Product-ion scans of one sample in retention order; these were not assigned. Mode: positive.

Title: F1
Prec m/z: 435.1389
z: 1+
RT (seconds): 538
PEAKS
263.160 34
295.111 35
326.958 51
351.067 69
353.084 44
369.080 134
375.250 54
389.106 208
394.110 123
407.117 1000
412.122 883
417.252 57
430.132 699
435.134 82

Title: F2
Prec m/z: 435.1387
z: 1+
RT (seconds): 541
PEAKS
112.112 254
217.971 58
361.233 72
369.079 144
373.234 271
375.246 148
389.108 266
391.246 185
394.111 103
407.117 1000
412.122 895
417.315 176
430.134 779
431.150 83

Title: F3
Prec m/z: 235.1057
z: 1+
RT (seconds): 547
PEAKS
111.053 161
151.038 453
235.105 1000

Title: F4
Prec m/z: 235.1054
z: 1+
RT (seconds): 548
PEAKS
111.053 152
151.038 465
235.105 1000

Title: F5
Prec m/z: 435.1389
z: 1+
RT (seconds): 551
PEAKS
109.101 36
257.116 25
326.962 34
351.072 34
367.064 36
369.080 142
375.252 45
377.263 27
389.107 244
394.113 61
407.117 1000
412.123 449
430.133 344
435.134 68

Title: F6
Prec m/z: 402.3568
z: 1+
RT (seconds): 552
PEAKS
283.262 1000
402.356 172

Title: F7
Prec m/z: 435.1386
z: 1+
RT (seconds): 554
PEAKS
115.075 110
146.981 155
203.044 62
221.054 100
321.142 1000
369.080 33
389.106 68
407.117 240
412.122 66
430.134 44

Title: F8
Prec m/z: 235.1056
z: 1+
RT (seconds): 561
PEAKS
57.070 28
111.053 319
151.038 840
179.106 532
235.106 1000

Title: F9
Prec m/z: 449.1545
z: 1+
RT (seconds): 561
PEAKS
95.085 42
299.003 152
313.015 106
317.012 42
327.033 109
383.097 137
389.263 58
403.124 194
408.125 138
420.128 41
421.133 731
426.139 1000
444.148 788
449.161 164

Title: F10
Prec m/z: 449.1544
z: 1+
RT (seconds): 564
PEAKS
131.084 33
245.150 130
257.061 32
319.188 110
369.080 42
375.212 226
383.097 67
389.228 54
403.122 201
408.126 131
421.133 806
426.138 1000
444.149 769
449.160 134

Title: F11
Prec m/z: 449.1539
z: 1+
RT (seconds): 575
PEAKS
229.031 33
285.093 27
365.086 42
381.081 29
383.096 111
385.110 24
401.107 25
403.122 252
408.126 62
421.133 1000
426.138 501
444.149 456
445.169 23
449.154 109

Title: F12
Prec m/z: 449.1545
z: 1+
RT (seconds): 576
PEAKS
229.030 42
285.093 46
381.081 21
383.096 103
385.108 24
401.106 22
403.122 242
408.127 65
421.133 1000
426.138 618
444.149 477
445.170 22
449.155 136

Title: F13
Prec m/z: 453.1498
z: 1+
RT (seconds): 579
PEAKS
220.055 177
221.063 161
234.070 496
235.079 360
248.086 468
290.133 150
301.019 127
313.018 242
315.035 140
369.080 170
425.129 703
430.135 258
448.145 1000
453.156 125

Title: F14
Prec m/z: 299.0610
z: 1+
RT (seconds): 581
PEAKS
52.059 342
76.932 398
95.085 448
114.878 369
123.080 455
194.975 360
230.190 442
239.082 411
253.160 407
253.193 416
281.154 880
281.188 1000
282.143 424
291.272 408

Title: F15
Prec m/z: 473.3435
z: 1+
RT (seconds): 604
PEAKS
473.285 115
473.342 1000

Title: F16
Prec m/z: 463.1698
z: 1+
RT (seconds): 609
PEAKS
297.129 21
379.100 37
381.116 21
395.094 21
397.112 81
399.127 36
417.137 217
422.141 109
435.148 1000
440.153 792
453.158 25
458.164 666
459.182 22
463.170 174

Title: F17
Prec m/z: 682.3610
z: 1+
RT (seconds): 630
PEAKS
63.072 72
81.101 59
93.893 59
102.023 70
189.090 64
217.997 68
337.024 110
349.026 66
393.083 108
525.180 383
581.240 1000
625.817 65
637.305 285

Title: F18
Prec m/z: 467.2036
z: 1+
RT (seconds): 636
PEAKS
198.964 358
224.944 20
242.954 282
311.089 481
355.079 971
467.203 1000

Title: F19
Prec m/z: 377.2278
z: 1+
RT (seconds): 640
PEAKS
57.069 257
100.075 110
118.086 97
156.138 1000

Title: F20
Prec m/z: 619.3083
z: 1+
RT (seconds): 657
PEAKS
61.905 5
85.918 5
106.986 6
115.909 6
148.099 6
157.184 5
236.168 6
462.652 6
499.357 37
564.342 7
619.308 1000

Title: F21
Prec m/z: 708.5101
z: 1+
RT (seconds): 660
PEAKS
171.816 786
175.051 886
185.941 1000
238.981 999
245.010 771
302.284 876
369.918 813
444.301 890
481.937 956
586.590 811

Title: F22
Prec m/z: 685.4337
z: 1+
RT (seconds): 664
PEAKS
670.399 5
685.433 1000

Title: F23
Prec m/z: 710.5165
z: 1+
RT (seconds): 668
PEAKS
64.935 78
82.888 60
362.151 63
449.889 60
495.262 168
496.268 637
497.270 627
552.329 538
553.332 1000
607.383 117
608.382 87
609.397 404
662.406 64
673.590 66

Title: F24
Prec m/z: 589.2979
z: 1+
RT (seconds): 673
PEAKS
307.309 43
308.293 203
325.320 44
469.348 56
470.346 9
509.338 13
589.297 1000

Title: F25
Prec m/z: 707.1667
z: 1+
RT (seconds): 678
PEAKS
78.052 435
89.016 429
149.983 411
189.921 404
218.918 429
224.977 434
264.294 426
292.737 465
456.021 440
523.983 423
561.135 625
567.995 443
606.871 414
707.157 1000

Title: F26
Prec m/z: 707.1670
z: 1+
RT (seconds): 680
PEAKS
50.999 565
67.024 658
89.059 926
168.155 650
216.964 877
251.741 579
416.827 664
475.015 869
497.180 635
529.992 1000
567.140 713
647.035 597
650.176 592
692.158 681

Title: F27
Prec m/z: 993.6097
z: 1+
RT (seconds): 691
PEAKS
93.044 18
201.111 20
218.197 20
313.236 84
481.274 163
535.324 141
536.321 26
583.781 19
681.378 104
735.416 43
736.532 21
800.325 21
881.465 56
993.605 1000

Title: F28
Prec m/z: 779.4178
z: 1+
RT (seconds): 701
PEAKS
91.057 69
124.956 65
152.019 60
249.728 61
321.167 66
340.161 89
351.723 65
352.943 63
355.068 112
356.070 135
357.066 116
385.175 63
407.652 65
779.415 1000

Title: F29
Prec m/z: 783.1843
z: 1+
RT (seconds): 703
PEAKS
57.075 9
59.975 10
70.046 9
79.933 10
144.056 10
156.022 12
181.974 10
260.963 10
527.329 13
783.183 1000

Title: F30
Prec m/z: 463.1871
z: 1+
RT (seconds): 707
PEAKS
64.977 8
72.955 8
135.947 8
139.877 12
208.246 9
266.796 9
280.723 8
324.991 8
343.012 15
383.311 179
396.840 8
419.829 10
441.670 8
463.187 1000

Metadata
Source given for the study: environmental samples
Acquired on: LTQ Orbitrap Elite
Study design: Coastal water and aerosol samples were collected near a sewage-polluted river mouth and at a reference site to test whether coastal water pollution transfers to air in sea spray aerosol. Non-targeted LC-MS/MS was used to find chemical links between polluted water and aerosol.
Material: sea spray aerosol on filter
Data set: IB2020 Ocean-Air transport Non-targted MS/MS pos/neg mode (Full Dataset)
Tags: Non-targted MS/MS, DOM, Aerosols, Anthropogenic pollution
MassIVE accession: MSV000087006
